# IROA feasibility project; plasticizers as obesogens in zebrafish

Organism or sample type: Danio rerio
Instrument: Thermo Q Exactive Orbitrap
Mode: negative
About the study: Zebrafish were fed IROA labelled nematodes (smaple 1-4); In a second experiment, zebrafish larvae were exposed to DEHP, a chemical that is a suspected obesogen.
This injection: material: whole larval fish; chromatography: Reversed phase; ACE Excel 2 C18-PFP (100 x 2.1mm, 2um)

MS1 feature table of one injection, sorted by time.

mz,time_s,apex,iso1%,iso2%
89.011,110,8.2e4,-,-
328.992,110,3.4e4,-,-
311.021,110,2.6e4,-,-
89.009,110,1.4e5,-,-
241.004,111,5.8e4,-,-
827.255,111,3.0e4,-,-
308.014,111,2.9e4,-,-
330.999,111,9.2e4,-,-
258.967,111,3.7e4,-,-
135.012,111,3.3e4,-,-
152.047,111,2.5e4,-,-
653.066,111,2.4e4,-,-
89.042,111,1.1e5,-,-
439.049,111,8.7e4,-,-
296.965,111,3.0e4,-,-
223.036,111,1.6e5,-,-
420.993,111,7.0e4,-,-
637.100,111,3.5e4,-,-
529.047,111,3.5e4,-,-
433.034,111,1.2e5,-,-
523.030,111,4.1e4,-,-
340.953,111,4.1e4,-,-
631.080,111,3.9e4,-,-
115.022,111,3.4e4,-,-
239.008,111,2.5e4,-,-
324.982,112,1.3e5,-,-
287.010,112,1.0e5,-,-
100.988,112,7.1e4,-,-
337.011,112,4.9e4,-,-
419.074,112,2.5e4,-,-
134.036,112,1.4e5,-,-
455.017,112,4.5e4,-,-
224.035,112,4.2e4,-,-
416.064,112,3.8e4,-,-
330.953,112,3.8e4,-,-
392.970,112,2.5e4,-,-
254.998,112,5.1e4,-,-
196.749,112,4.5e4,-,-
222.039,112,3.4e4,-,-
121.030,112,2.4e4,-,-
92.007,112,7.0e4,-,-
293.015,113,1.1e5,-,-
301.012,113,7.2e4,-,-
436.958,113,5.2e4,-,-
98.024,113,2.3e4,-,-
316.999,113,2.2e4,-,-
185.009,113,7.8e4,-,-
348.980,113,3.6e4,-,-
197.327,113,5.4e4,-,-
259.876,113,3.8e4,-,-
196.756,113,3.2e4,-,-
242.114,113,2.6e4,-,-
302.974,113,2.1e4,-,-
174.041,114,5.1e4,-,-
89.010,114,1.5e5,-,-
162.839,114,2.2e4,-,-
88.899,115,1.2e5,-,-
238.877,115,2.3e4,-,-
116.035,116,5.1e4,-,-
247.093,116,4.4e4,-,-
100.988,116,7.0e4,-,-
89.075,116,1.4e5,-,-
312.895,116,2.6e4,-,-
173.046,117,1.1e5,-,-
184.970,117,2.2e4,-,-
88.901,117,1.2e5,-,-
100.988,117,5.9e4,-,-
136.007,118,3.9e4,-,-
298.916,119,3.4e4,-,-
183.041,119,2.2e4,-,-
137.035,119,6.5e4,-,-
132.995,119,4.6e4,-,-
232.974,119,1.1e5,-,-
100.988,119,7.0e4,-,-
137.047,119,6.9e4,-,-
231.978,119,2.7e4,-,-
530.879,119,2.2e4,-,-
264.989,119,2.1e4,-,-
363.035,119,1.1e5,15,-
247.008,119,4.4e4,-,-
88.901,119,1.1e5,-,-
271.006,119,4.0e4,-,-
271.031,119,3.5e4,-,-
501.131,119,2.5e4,-,-
332.976,119,2.2e4,-,-
136.028,120,4.5e4,-,-
192.989,120,2.7e4,-,-
171.008,120,3.8e4,-,-
208.917,120,2.9e4,-,-
133.014,121,7.6e4,-,-
99.008,121,4.5e4,-,-
182.991,121,4.1e4,-,-
244.961,121,2.5e4,-,-
73.029,121,7.8e4,-,-
228.996,121,4.6e4,-,-
71.013,121,2.4e4,-,-
158.993,121,7.8e4,-,-
100.988,121,6.7e4,-,-
272.986,121,4.7e4,-,-
89.075,122,1.3e5,-,-
142.998,122,2.7e4,-,-
149.009,122,2.5e4,-,-
238.877,122,2.5e4,-,-
176.961,122,2.7e4,-,-
88.899,122,1.4e5,-,-
111.973,123,2.5e4,-,-
89.075,124,1.3e5,-,-
100.988,124,6.1e4,-,-
115.015,124,2.3e4,-,-
88.901,124,7.2e4,-,-
224.963,125,3.0e4,-,-
100.988,125,6.9e4,-,-
92.007,125,5.8e4,-,-
304.914,125,3.4e4,-,-
268.953,126,2.8e4,-,-
144.923,126,2.2e4,-,-
208.947,126,2.5e4,-,-
328.907,127,2.4e4,-,-
100.988,127,6.3e4,-,-
89.075,127,1.2e5,-,-
88.901,127,7.2e4,-,-
208.917,128,2.3e4,-,-
310.931,128,2.2e4,-,-
340.937,128,2.1e4,-,-
232.902,128,7.8e4,-,-
235.046,129,2.8e4,-,-
100.988,129,6.4e4,-,-
104.953,130,2.4e4,-,-
188.056,130,3.7e4,-,-
89.075,131,1.1e5,-,-
78.958,131,2.9e4,-,-
130.051,132,2.8e4,-,-
173.000,132,1.1e5,12,-
202.970,132,3.2e4,-,-
147.030,132,1.4e5,4,-
194.032,132,4.2e4,-,-
100.988,133,6.3e4,-,-
284.027,133,2.3e4,-,-
260.046,133,6.1e4,-,-
198.074,134,6.0e4,-,-
88.899,134,1.2e5,-,-
103.022,134,2.9e4,-,-
73.029,134,2.4e4,-,-
160.842,134,2.2e4,-,-
130.087,134,1.6e5,-,-
76.039,134,5.6e4,-,-
230.114,134,5.5e4,-,-
189.020,135,7.4e4,-,-
233.010,135,6.5e4,-,-
204.986,135,3.1e4,-,-
185.007,135,2.4e4,-,-
89.075,135,1.4e5,-,-
120.029,135,7.5e4,-,-
153.032,135,2.9e4,-,-
143.014,135,3.0e4,-,-
88.901,135,8.1e4,-,-
100.988,135,6.8e4,-,-
89.077,135,5.1e4,-,-
259.876,136,3.0e4,-,-
211.002,136,2.7e4,-,-
144.975,136,2.5e4,-,-
172.970,136,3.4e4,-,-
323.029,136,7.4e4,-,-
103.040,138,8.9e4,-,-
88.966,139,1.3e5,-,-
222.936,139,2.7e4,-,-
196.062,139,1.3e5,-,-
89.076,139,6.7e4,-,-
100.988,139,6.3e4,-,-
88.901,139,6.2e4,-,-
100.988,141,6.4e4,-,-
89.075,141,1.6e5,-,-
88.899,141,1.4e5,-,-
328.907,142,2.3e4,-,-
208.917,143,2.4e4,-,-
100.988,143,6.9e4,-,-
178.949,143,3.1e4,-,-
89.075,143,1.3e5,-,-
88.967,143,1.1e5,-,-
88.901,144,7.4e4,-,-
224.963,144,2.8e4,-,-
100.988,145,6.2e4,-,-
530.879,145,2.2e4,-,-
100.988,145,5.8e4,-,-
176.961,145,2.4e4,-,-
297.086,146,9.4e4,8,-
152.030,146,2.7e4,-,-
241.022,147,4.2e4,-,-
222.947,147,2.6e4,-,-
100.988,148,6.6e4,-,-
78.958,148,2.2e4,-,-
248.960,148,3.2e4,-,-
198.894,149,2.4e4,-,-
114.989,149,2.1e4,-,-
88.899,149,1.3e5,-,-
330.061,150,3.7e4,-,-
117.019,150,2.5e4,-,-
246.944,150,2.4e4,-,-
208.137,150,2.4e4,-,-
140.150,150,5.5e4,-,-
